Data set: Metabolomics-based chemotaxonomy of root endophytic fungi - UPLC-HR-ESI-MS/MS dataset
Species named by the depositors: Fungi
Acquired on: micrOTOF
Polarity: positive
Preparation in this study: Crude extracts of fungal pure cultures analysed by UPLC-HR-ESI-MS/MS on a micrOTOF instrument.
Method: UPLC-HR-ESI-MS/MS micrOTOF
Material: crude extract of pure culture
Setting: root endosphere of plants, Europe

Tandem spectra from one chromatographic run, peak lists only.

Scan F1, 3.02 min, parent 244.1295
96.960 <578> | 96.967 <602> | 105.053 <770> | 106.942 <770> | 113.957 <806> | 120.057 <879> | 120.085 <698> | 123.047 <493> | 123.089 <855> | 124.077 <578> | 128.942 <963> | 133.071 <842> | 148.004 <963> | 149.056 <759> | 162.060 <963> | 166.055 <782> | 167.022 <590> | 181.053 <505> | 190.068 <999> | 193.056 <445> | 206.082 <470>

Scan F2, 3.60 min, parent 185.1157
115.979 <999> | 118.967 <143> | 127.985 <814> | 135.071 <457> | 136.025 <757>

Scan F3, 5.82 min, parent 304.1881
95.106 <433> | 95.112 <614> | 95.118 <397> | 117.069 <915> | 119.043 <698> | 119.091 <710> | 123.117 <927> | 133.071 <626> | 135.071 <493> | 141.894 <361> | 155.063 <361> | 159.091 <842> | 173.101 <842> | 177.127 <999> | 200.109 <842> | 220.127 <505> | 224.121 <891> | 244.047 <638>

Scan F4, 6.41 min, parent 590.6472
171.110 <999> | 171.118 <913> | 179.136 <799> | 179.144 <871> | 226.094 <856> | 226.104 <999> | 248.172 <728> | 263.180 <757> | 263.190 <728> | 283.099 <871> | 292.006 <728> | 327.263 <828> | 329.092 <828> | 329.103 <856> | 331.227 <913> | 331.238 <714> | 345.680 <799> | 351.216 <742> | 398.257 <799> | 398.270 <842> | 401.267 <714> | 581.234 <742>

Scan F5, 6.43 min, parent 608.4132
112.046 <574> | 133.042 <675> | 133.049 <620> | 173.017 <527> | 203.809 <601> | 241.050 <620> | 263.190 <527> | 289.212 <527> | 326.149 <638> | 326.160 <592> | 338.701 <777> | 338.713 <999> | 338.724 <666> | 356.125 <703> | 356.137 <620> | 408.166 <620> | 408.179 <527> | 425.175 <574> | 501.177 <537> | 501.191 <897> | 501.206 <768> | 555.421 <611>

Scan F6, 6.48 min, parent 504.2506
109.094 <388> | 159.099 <388> | 199.113 <320> | 268.128 <341> | 310.177 <294> | 333.137 <286> | 343.875 <307> | 359.176 <999> | 360.176 <623> | 375.154 <307> | 502.258 <486>

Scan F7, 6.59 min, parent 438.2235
99.029 <801> | 99.035 <999> | 109.088 <768> | 113.097 <648> | 113.104 <779> | 135.130 <648> | 135.138 <670> | 139.087 <790> | 139.094 <670> | 163.113 <790> | 179.136 <746> | 179.144 <702> | 197.155 <670> | 257.116 <790> | 265.152 <714> | 273.143 <736> | 273.154 <856> | 281.168 <714> | 281.179 <867> | 361.298 <966> | 361.310 <845> | 438.225 <659>

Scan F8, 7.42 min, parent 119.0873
118.268 <999>

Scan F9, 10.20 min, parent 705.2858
571.157 <221> | 667.270 <392> | 669.273 <489> | 670.276 <256> | 685.223 <214> | 687.286 <862> | 688.252 <455> | 688.302 <450> | 695.921 <555> | 696.021 <442> | 696.390 <258> | 696.491 <296> | 696.625 <229> | 696.960 <999> | 697.094 <842>

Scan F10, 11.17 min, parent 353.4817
100.068 <305> | 100.075 <536> | 100.081 <410> | 109.088 <831> | 115.126 <526> | 131.093 <505> | 133.122 <599> | 157.987 <505> | 196.015 <620> | 222.025 <326> | 223.029 <999> | 224.036 <641> | 253.989 <526> | 256.007 <294> | 321.179 <421>

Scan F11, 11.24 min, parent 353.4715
97.098 <549> | 97.104 <585> | 97.111 <297> | 100.068 <495> | 100.075 <513> | 100.081 <288> | 109.088 <918> | 121.096 <585> | 133.093 <999> | 159.003 <432> | 168.000 <441> | 209.102 <549> | 217.187 <351> | 222.025 <531> | 222.243 <216> | 223.048 <405> | 224.036 <585> | 228.027 <684> | 254.009 <477>

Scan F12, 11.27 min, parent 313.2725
121.117 <460> | 130.977 <802> | 178.949 <999> | 184.945 <946> | 193.048 <959>
